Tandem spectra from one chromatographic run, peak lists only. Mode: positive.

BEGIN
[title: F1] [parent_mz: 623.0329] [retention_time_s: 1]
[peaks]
[623.033 97.5]
[558.017 31.8]
[541.007 12.7]
[540.007 100.0]
[477.987 43.3]
[475.992 23.3]
[455.986 22.8]
[415.973 11.5]
[413.977 14.0]
[393.969 22.3]
[353.957 6.5]
[351.960 8.5]
[331.951 13.1]
[289.942 6.9]
END

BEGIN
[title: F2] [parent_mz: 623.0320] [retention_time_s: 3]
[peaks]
[623.032 88.3]
[558.018 29.2]
[541.008 13.3]
[540.006 100.0]
[477.989 34.4]
[475.989 19.6]
[455.988 19.9]
[415.971 12.7]
[413.970 13.7]
[393.972 20.4]
[353.954 5.3]
[351.958 7.3]
[331.952 12.7]
[289.944 6.4]
END

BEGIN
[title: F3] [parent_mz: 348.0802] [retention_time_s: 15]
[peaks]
[281.094 2.6]
[280.088 22.2]
[229.984 3.1]
[223.016 2.3]
[222.029 3.4]
[221.020 100.0]
[214.006 6.5]
[198.975 6.5]
[176.988 2.4]
[169.989 2.1]
[159.028 2.4]
[146.980 2.2]
[104.105 16.9]
[104.088 4.4]
END

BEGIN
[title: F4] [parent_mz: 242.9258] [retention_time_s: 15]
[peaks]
[241.159 4.5]
[112.050 16.5]
[105.109 12.5]
[104.104 100.0]
END

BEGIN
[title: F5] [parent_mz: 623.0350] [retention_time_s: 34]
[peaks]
[623.034 100.0]
[558.015 43.3]
[541.012 16.5]
[540.007 97.3]
[477.986 40.9]
[475.991 28.0]
[455.985 24.3]
[415.972 15.3]
[413.977 16.3]
[393.970 26.3]
[351.962 9.4]
[331.957 13.8]
[289.945 7.8]
[280.091 7.2]
END

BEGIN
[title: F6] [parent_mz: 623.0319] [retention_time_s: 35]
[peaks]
[623.036 97.5]
[558.018 26.5]
[541.008 12.8]
[540.007 100.0]
[477.989 37.2]
[475.991 23.2]
[457.985 6.6]
[455.985 19.8]
[415.976 12.1]
[413.972 14.8]
[395.966 7.0]
[393.969 28.6]
[351.956 7.9]
[331.955 13.2]
END

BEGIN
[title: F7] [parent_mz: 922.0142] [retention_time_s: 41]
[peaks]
[922.020 100.0]
[827.156 4.7]
[653.778 4.8]
[568.976 5.6]
[461.026 4.5]
[307.051 6.6]
[296.073 6.0]
[291.059 5.0]
[280.086 18.4]
[264.094 7.2]
[260.013 4.9]
[221.021 5.1]
[215.064 4.5]
[104.105 4.7]
END

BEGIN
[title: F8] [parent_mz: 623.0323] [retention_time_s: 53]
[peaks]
[623.030 95.1]
[558.016 31.1]
[541.011 11.0]
[540.005 100.0]
[477.986 41.0]
[475.996 24.5]
[457.984 6.9]
[455.983 20.2]
[415.971 14.6]
[413.976 15.2]
[393.966 20.9]
[351.960 8.7]
[331.952 13.5]
[287.947 6.8]
END

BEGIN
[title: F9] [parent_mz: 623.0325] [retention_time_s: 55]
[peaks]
[623.031 97.8]
[558.016 38.0]
[541.009 12.7]
[540.005 100.0]
[477.989 36.3]
[475.993 26.7]
[457.981 6.5]
[455.984 22.7]
[415.971 17.1]
[413.975 14.7]
[393.968 22.1]
[351.958 10.9]
[331.954 14.5]
[289.941 8.7]
END

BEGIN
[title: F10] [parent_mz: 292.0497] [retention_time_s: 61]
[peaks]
[274.127 12.6]
[273.121 54.8]
[246.042 46.8]
[245.128 12.8]
[228.027 12.4]
[227.116 32.3]
[214.109 8.1]
[199.119 7.7]
[186.112 8.1]
[165.073 8.5]
[164.070 100.0]
[164.034 11.4]
[136.067 7.7]
[108.084 7.9]
END

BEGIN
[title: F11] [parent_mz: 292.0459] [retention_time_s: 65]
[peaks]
[274.123 15.3]
[274.037 10.6]
[273.123 30.1]
[247.033 9.7]
[246.042 44.8]
[228.032 12.0]
[227.116 19.8]
[214.107 8.4]
[192.064 6.7]
[185.105 10.9]
[165.072 9.6]
[164.069 100.0]
[136.069 13.1]
[108.076 7.3]
END

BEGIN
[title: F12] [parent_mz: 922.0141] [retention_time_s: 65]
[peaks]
[922.018 100.0]
[680.987 3.9]
[644.039 3.7]
[339.042 3.8]
[318.125 3.6]
[309.069 5.3]
[274.054 5.5]
END

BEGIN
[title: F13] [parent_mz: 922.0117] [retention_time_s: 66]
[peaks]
[922.008 100.0]
[790.002 3.1]
[649.053 3.4]
[565.963 3.1]
[554.962 2.7]
[442.039 2.7]
[336.009 3.4]
[263.061 2.7]
END

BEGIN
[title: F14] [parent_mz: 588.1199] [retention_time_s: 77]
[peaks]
[423.074 6.9]
[423.052 6.1]
[423.024 3.8]
[405.053 16.7]
[329.157 3.9]
[281.045 8.0]
[276.043 9.2]
[259.032 14.3]
[258.027 100.0]
[257.965 4.5]
[240.016 11.5]
[223.168 3.6]
[222.017 11.1]
[221.986 4.5]
END

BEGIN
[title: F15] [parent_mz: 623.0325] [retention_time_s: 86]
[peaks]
[623.030 92.6]
[558.016 39.4]
[541.004 11.7]
[540.006 100.0]
[477.989 47.6]
[475.995 27.3]
[457.979 8.5]
[455.988 21.9]
[415.969 14.3]
[413.975 17.8]
[393.969 26.6]
[351.960 10.6]
[331.954 13.3]
[289.943 10.1]
END

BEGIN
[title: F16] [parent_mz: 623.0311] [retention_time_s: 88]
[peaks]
[623.031 100.0]
[558.019 31.5]
[541.006 14.7]
[540.006 98.0]
[478.987 7.9]
[477.989 37.0]
[475.992 21.3]
[457.980 8.3]
[455.986 19.2]
[415.970 16.4]
[413.978 17.1]
[393.968 22.1]
[351.961 9.0]
[331.952 10.6]
END

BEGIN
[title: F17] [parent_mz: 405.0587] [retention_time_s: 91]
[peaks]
[281.030 8.1]
[280.099 8.1]
[276.036 16.2]
[259.030 11.5]
[258.026 100.0]
[250.062 7.5]
[248.042 37.1]
[240.018 24.0]
[232.045 9.6]
[230.031 11.3]
[224.031 9.5]
[222.006 13.5]
[194.025 7.2]
[124.081 7.0]
END

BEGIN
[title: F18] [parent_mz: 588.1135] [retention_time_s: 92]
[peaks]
[451.149 4.5]
[423.067 11.9]
[405.058 7.3]
[405.029 6.5]
[281.045 5.2]
[276.035 19.1]
[259.036 18.7]
[258.120 4.7]
[258.027 100.0]
[248.034 5.1]
[240.007 13.8]
[224.024 11.3]
[221.999 7.3]
[212.019 4.9]
END

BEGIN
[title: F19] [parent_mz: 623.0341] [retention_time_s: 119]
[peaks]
[623.034 97.3]
[558.017 33.4]
[541.010 12.2]
[540.006 100.0]
[477.990 36.9]
[475.993 28.4]
[457.987 7.0]
[455.984 22.5]
[415.972 14.6]
[413.977 17.4]
[393.969 23.7]
[351.960 7.5]
[331.953 12.5]
[289.942 9.7]
END

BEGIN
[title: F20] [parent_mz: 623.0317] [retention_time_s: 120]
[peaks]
[623.033 89.3]
[558.013 32.3]
[541.009 15.4]
[540.007 100.0]
[477.988 41.3]
[475.993 25.8]
[457.979 6.1]
[455.988 22.4]
[415.974 15.4]
[413.977 15.6]
[393.970 25.7]
[351.961 11.1]
[331.952 12.7]
[289.940 7.3]
END

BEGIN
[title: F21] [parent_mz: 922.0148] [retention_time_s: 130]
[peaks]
[922.019 100.0]
[791.008 3.4]
[659.007 2.8]
[502.025 2.8]
[384.162 2.9]
[300.107 4.5]
END

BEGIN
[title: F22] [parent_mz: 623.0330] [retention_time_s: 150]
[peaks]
[623.032 100.0]
[558.019 35.2]
[541.012 13.8]
[540.006 97.1]
[478.984 6.2]
[477.986 37.0]
[475.994 23.5]
[455.987 21.6]
[415.969 12.5]
[413.974 16.6]
[393.968 20.2]
[351.954 8.3]
[331.951 10.2]
[289.945 6.4]
END

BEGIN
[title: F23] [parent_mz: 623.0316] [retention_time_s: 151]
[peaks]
[623.033 86.7]
[558.017 34.4]
[541.002 13.0]
[540.006 100.0]
[477.989 39.1]
[475.992 26.1]
[457.980 7.2]
[455.986 19.5]
[415.972 14.0]
[413.974 15.5]
[393.969 24.7]
[373.964 7.9]
[351.956 9.4]
[331.952 13.9]
END

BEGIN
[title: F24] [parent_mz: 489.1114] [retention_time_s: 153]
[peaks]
[489.110 4.9]
[314.074 10.3]
[313.079 100.0]
[301.073 5.1]
[295.069 7.1]
[294.082 6.1]
[293.075 17.0]
[273.060 4.4]
[258.127 4.1]
[252.095 4.7]
[247.073 4.1]
[215.129 4.0]
[185.165 5.2]
[129.078 4.2]
END

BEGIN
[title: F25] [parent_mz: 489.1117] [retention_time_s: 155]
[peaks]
[314.087 15.2]
[314.070 13.2]
[313.078 100.0]
[313.026 7.9]
[312.977 4.7]
[301.077 5.0]
[293.069 17.2]
[275.055 7.5]
[264.026 4.8]
[247.067 5.3]
[227.080 4.9]
[226.078 4.9]
[208.101 5.5]
[199.089 5.9]
END

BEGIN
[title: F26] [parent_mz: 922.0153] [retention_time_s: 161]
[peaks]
[922.012 100.0]
[790.009 3.5]
[745.790 3.9]
[677.987 3.2]
[655.015 3.2]
[417.141 3.8]
[303.990 3.5]
[301.071 46.2]
[275.104 3.5]
[272.055 3.2]
[266.080 3.7]
[238.118 3.3]
[209.063 3.4]
[143.113 3.2]
END

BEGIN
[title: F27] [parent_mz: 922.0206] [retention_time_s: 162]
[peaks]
[922.011 100.0]
[789.987 3.6]
[677.972 4.1]
[579.696 3.3]
[363.141 4.5]
[347.127 10.2]
[317.139 3.1]
[301.068 18.9]
[274.130 3.4]
END

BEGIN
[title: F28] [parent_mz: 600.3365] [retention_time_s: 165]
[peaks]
[600.336 15.0]
[589.371 11.7]
[347.124 21.7]
[310.173 11.2]
[310.140 10.2]
[284.122 14.1]
[244.119 11.6]
[242.160 14.6]
[241.153 100.0]
[226.121 12.3]
[213.157 13.5]
[169.091 12.7]
[141.101 12.9]
[129.102 14.6]
END

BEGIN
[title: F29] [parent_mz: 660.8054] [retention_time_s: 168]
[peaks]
[496.204 13.2]
[431.159 13.4]
[389.244 14.1]
[276.156 17.4]
[258.144 40.5]
[244.129 51.1]
[240.127 14.1]
[226.116 44.7]
[209.089 19.6]
[147.111 26.1]
[130.084 22.9]
[130.047 14.9]
[129.100 100.0]
[102.054 12.8]
END

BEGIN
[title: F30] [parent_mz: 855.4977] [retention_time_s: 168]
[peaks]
[855.498 100.0]
[665.395 25.5]
[566.329 24.3]
[509.303 17.2]
[438.264 18.7]
[418.225 20.2]
[410.254 15.4]
[339.205 35.3]
[321.178 15.9]
[311.168 21.3]
[240.130 21.8]
[236.091 22.6]
[228.133 14.3]
[191.099 14.9]
END

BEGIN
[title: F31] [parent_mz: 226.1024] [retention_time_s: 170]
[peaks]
[191.053 3.2]
[180.064 16.3]
[167.050 9.7]
[166.049 100.0]
[163.052 2.6]
[162.052 37.7]
[149.038 8.5]
[148.038 38.5]
[138.052 8.8]
[134.057 2.8]
[123.076 2.1]
[120.048 2.3]
[107.048 2.1]
[106.064 2.8]
END

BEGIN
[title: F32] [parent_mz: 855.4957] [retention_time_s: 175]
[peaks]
[855.490 100.0]
[665.403 37.3]
[644.027 21.7]
[637.403 29.0]
[566.317 34.5]
[509.307 44.3]
[467.265 22.3]
[438.274 28.4]
[410.263 24.4]
[410.229 19.2]
[339.205 32.8]
[311.178 22.1]
[240.133 46.8]
[228.136 28.2]
END

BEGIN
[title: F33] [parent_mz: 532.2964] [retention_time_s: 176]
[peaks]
[283.118 12.5]
[272.159 20.8]
[254.149 27.6]
[243.134 35.7]
[217.081 74.3]
[201.121 15.1]
[199.070 16.5]
[190.086 21.0]
[189.085 100.0]
[185.126 51.8]
[171.078 30.2]
[158.133 12.8]
[157.131 92.9]
[154.048 16.5]
END

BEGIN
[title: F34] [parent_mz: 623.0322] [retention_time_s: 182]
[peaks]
[623.032 100.0]
[558.015 35.4]
[541.007 11.4]
[540.004 98.7]
[477.987 32.6]
[475.995 22.8]
[457.986 7.5]
[455.987 19.5]
[415.970 15.9]
[413.976 15.9]
[393.968 27.7]
[351.958 11.3]
[333.944 5.9]
[331.953 14.3]
END

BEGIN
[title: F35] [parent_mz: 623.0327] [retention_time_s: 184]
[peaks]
[623.031 96.7]
[558.018 39.4]
[541.006 11.7]
[540.006 100.0]
[477.991 39.1]
[475.993 27.6]
[457.985 7.7]
[455.990 19.0]
[415.971 12.3]
[413.978 15.5]
[393.969 22.4]
[351.964 10.1]
[331.953 12.5]
[289.944 7.0]
END

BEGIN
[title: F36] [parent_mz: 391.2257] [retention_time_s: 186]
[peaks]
[315.168 24.1]
[284.125 28.2]
[244.127 26.8]
[226.117 20.3]
[216.096 20.8]
[201.127 20.8]
[185.166 31.8]
[185.091 25.9]
[157.092 33.7]
[149.021 100.0]
[147.109 25.9]
[141.099 23.5]
[130.084 21.4]
[129.100 54.5]
END

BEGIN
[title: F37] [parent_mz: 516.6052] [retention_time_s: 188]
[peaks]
[505.221 14.5]
[315.171 15.7]
[244.126 16.1]
[237.090 36.4]
[216.098 16.4]
[213.157 38.4]
[187.105 20.0]
[185.164 100.0]
[185.089 19.7]
[175.087 15.6]
[158.060 20.4]
[157.092 25.6]
[146.059 43.7]
[129.101 37.2]
END

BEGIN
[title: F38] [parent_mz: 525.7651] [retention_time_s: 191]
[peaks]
[427.295 17.1]
[365.198 10.4]
[302.129 11.3]
[236.099 10.6]
[232.097 12.6]
[232.079 10.2]
[231.095 100.0]
[213.084 19.1]
[187.104 14.0]
[185.077 12.3]
[146.057 17.2]
[143.117 10.9]
[130.086 17.2]
[129.100 20.1]
END

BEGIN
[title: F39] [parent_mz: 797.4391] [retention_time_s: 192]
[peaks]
[797.444 73.1]
[570.292 54.2]
[569.289 100.0]
[551.274 39.3]
[541.293 34.0]
[468.249 49.6]
[450.235 41.1]
[438.202 25.0]
[355.159 20.2]
[330.203 27.9]
[256.161 25.4]
[229.154 65.2]
[129.100 53.4]
[120.081 28.7]
END

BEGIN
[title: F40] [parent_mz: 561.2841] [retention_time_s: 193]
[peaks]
[478.276 18.7]
[423.206 15.0]
[365.192 32.4]
[308.168 11.7]
[302.133 100.0]
[264.187 12.3]
[213.085 45.0]
[195.090 15.4]
[186.096 14.2]
[185.163 11.6]
[185.087 27.9]
[167.086 12.7]
[129.097 11.8]
[110.071 17.4]
END

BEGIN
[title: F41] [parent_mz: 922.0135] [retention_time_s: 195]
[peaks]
[922.012 100.0]
[479.172 5.8]
[389.204 7.2]
[385.151 6.3]
[373.118 10.3]
[371.148 5.5]
[322.178 7.0]
[302.126 6.0]
[297.161 6.3]
[252.091 5.6]
[244.171 6.1]
[213.154 5.2]
[183.030 5.3]
[166.062 5.5]
END

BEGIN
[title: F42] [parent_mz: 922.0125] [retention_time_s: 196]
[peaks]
[922.016 100.0]
[528.203 5.7]
[527.102 6.2]
[493.142 6.0]
[457.274 6.5]
[456.092 5.3]
[438.148 7.9]
[375.149 6.1]
[280.137 6.1]
[276.127 6.3]
[244.097 6.1]
[234.105 5.5]
[232.114 6.7]
[187.110 13.9]
END

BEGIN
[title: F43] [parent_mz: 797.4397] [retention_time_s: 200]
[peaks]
[797.437 100.0]
[570.295 32.4]
[569.295 83.7]
[552.297 24.8]
[551.286 40.3]
[541.285 27.0]
[468.242 62.1]
[456.202 47.2]
[450.236 36.0]
[438.184 25.0]
[355.162 30.1]
[330.203 32.0]
[229.152 55.8]
[129.098 22.9]
END

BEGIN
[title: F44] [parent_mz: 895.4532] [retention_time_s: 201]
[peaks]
[749.435 9.5]
[749.382 13.0]
[584.341 8.6]
[472.251 15.2]
[471.256 100.0]
[454.236 21.2]
[425.196 12.8]
[325.177 45.2]
[312.132 13.8]
[312.101 12.2]
[297.192 14.5]
[260.158 21.5]
[212.103 60.8]
[184.104 10.6]
END

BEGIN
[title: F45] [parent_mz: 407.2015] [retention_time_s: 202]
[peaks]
[407.201 100.0]
[390.196 10.3]
[268.094 17.6]
[253.108 9.4]
[218.082 13.4]
[199.054 10.2]
[192.071 11.3]
[182.047 14.7]
[178.158 17.2]
[166.036 16.7]
[160.083 10.3]
[156.075 9.8]
[129.101 14.0]
[110.068 14.5]
END

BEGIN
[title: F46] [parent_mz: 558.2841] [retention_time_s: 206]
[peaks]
[461.296 40.5]
[460.280 79.8]
[443.275 15.8]
[442.281 14.3]
[237.132 51.5]
[237.086 37.0]
[219.071 13.1]
[202.048 27.6]
[175.090 19.4]
[172.072 100.0]
[170.055 32.9]
[166.058 14.7]
[158.055 14.4]
[146.057 57.9]
END

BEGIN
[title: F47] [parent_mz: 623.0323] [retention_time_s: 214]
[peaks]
[623.031 82.4]
[558.018 34.3]
[541.012 13.0]
[540.005 100.0]
[477.989 40.0]
[475.991 24.2]
[457.980 6.6]
[455.986 18.4]
[415.969 13.1]
[413.976 13.0]
[393.971 21.9]
[351.957 10.8]
[331.953 11.5]
[289.944 6.9]
END

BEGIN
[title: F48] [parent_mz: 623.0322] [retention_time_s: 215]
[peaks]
[623.033 85.3]
[558.017 29.7]
[541.003 11.1]
[540.006 100.0]
[477.987 39.5]
[475.991 24.5]
[457.982 7.1]
[455.988 20.6]
[415.969 16.2]
[413.974 16.7]
[393.968 23.2]
[373.964 7.0]
[351.957 8.3]
[331.954 12.4]
END

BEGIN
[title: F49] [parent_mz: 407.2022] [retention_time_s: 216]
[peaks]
[407.197 100.0]
[405.189 24.0]
[390.226 10.6]
[389.190 12.1]
[353.178 9.1]
[289.110 9.5]
[281.094 9.9]
[280.121 8.8]
[209.123 9.6]
[203.105 9.4]
[197.119 10.6]
[194.055 9.4]
[117.068 14.8]
[105.067 12.0]
END

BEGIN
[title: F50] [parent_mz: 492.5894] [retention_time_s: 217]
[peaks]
[435.269 31.9]
[377.271 10.7]
[323.190 12.4]
[322.184 88.3]
[304.173 16.0]
[284.128 13.5]
[268.131 11.1]
[251.140 11.4]
[235.104 10.6]
[227.111 100.0]
[223.150 14.4]
[167.067 11.4]
[120.077 77.0]
[110.067 84.3]
END

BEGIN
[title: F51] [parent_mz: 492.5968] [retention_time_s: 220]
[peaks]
[370.259 100.0]
[369.272 20.8]
[334.170 28.3]
[329.193 13.7]
[322.179 15.9]
[316.155 31.3]
[315.230 21.9]
[245.173 43.3]
[181.160 24.3]
[163.144 21.6]
[162.108 11.8]
[144.102 13.5]
[142.934 18.0]
[126.021 26.6]
END

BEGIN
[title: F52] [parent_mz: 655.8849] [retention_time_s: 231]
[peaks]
[470.281 11.3]
[429.241 13.1]
[411.221 28.7]
[401.236 13.2]
[357.225 14.2]
[316.152 35.4]
[312.189 100.0]
[312.124 12.1]
[298.138 30.1]
[229.113 36.3]
[215.140 39.5]
[201.123 26.7]
[184.076 11.0]
[173.130 11.6]
END

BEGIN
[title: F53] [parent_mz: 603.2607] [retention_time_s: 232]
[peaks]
[599.235 12.6]
[598.266 17.7]
[534.257 16.7]
[495.167 16.3]
[424.133 40.2]
[296.093 17.7]
[295.091 72.9]
[267.095 100.0]
[267.053 13.9]
[224.062 16.0]
[196.057 25.6]
[184.070 24.7]
[184.051 13.1]
[102.047 12.8]
END

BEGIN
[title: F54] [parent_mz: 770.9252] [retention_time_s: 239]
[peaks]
[515.284 20.6]
[514.284 56.3]
[497.277 36.2]
[496.275 100.0]
[480.271 27.3]
[479.262 20.3]
[478.258 54.9]
[478.203 12.1]
[463.272 16.7]
[462.265 61.5]
[460.247 29.0]
[353.248 13.9]
[337.245 14.9]
[335.234 19.8]
END

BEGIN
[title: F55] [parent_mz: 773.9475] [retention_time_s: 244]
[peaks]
[517.300 3.5]
[516.298 11.5]
[500.289 2.8]
[499.290 8.6]
[498.286 29.1]
[482.278 4.1]
[481.280 13.1]
[480.276 42.1]
[464.267 9.5]
[463.268 29.5]
[462.265 100.0]
[338.253 3.6]
[337.251 15.3]
[319.241 2.7]
END

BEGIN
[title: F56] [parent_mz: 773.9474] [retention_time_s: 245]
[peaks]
[517.302 3.4]
[516.297 9.9]
[500.288 2.7]
[499.290 8.4]
[498.287 28.1]
[482.278 3.8]
[481.280 12.5]
[480.276 40.3]
[464.266 8.3]
[463.269 30.8]
[462.266 100.0]
[338.254 4.2]
[337.251 16.1]
[319.240 2.6]
END

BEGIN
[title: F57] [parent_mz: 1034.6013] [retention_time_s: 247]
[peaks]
[1032.598 4.9]
[1031.595 7.4]
[517.300 4.0]
[516.297 12.6]
[499.289 10.3]
[498.287 32.7]
[482.277 4.4]
[481.280 15.3]
[480.276 47.4]
[464.267 9.5]
[463.269 31.8]
[462.266 100.0]
[338.255 3.5]
[337.251 12.1]
END

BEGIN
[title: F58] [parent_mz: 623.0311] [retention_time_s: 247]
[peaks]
[623.033 100.0]
[558.016 31.3]
[541.008 11.4]
[540.006 98.7]
[477.989 39.2]
[475.993 20.4]
[455.988 19.2]
[415.972 12.8]
[413.975 14.2]
[393.971 18.8]
[353.955 5.5]
[351.960 8.6]
[331.954 13.2]
[289.942 7.1]
END

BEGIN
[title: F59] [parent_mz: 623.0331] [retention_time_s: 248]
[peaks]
[623.032 94.2]
[558.016 31.9]
[541.006 11.7]
[540.005 100.0]
[477.987 38.2]
[475.992 22.1]
[457.981 5.7]
[455.986 19.6]
[415.972 13.0]
[413.976 13.4]
[393.970 23.6]
[351.958 7.7]
[331.952 12.2]
[289.940 6.8]
END

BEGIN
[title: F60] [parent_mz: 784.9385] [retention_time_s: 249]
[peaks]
[540.280 9.4]
[539.284 31.0]
[538.280 100.0]
[520.270 22.7]
[516.297 7.9]
[502.258 10.4]
[498.286 21.8]
[481.281 10.3]
[480.277 33.2]
[464.266 7.7]
[463.269 31.8]
[462.264 87.4]
[413.265 8.5]
[337.250 15.3]
END

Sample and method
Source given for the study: animalia
Mass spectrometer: maXis
Preparation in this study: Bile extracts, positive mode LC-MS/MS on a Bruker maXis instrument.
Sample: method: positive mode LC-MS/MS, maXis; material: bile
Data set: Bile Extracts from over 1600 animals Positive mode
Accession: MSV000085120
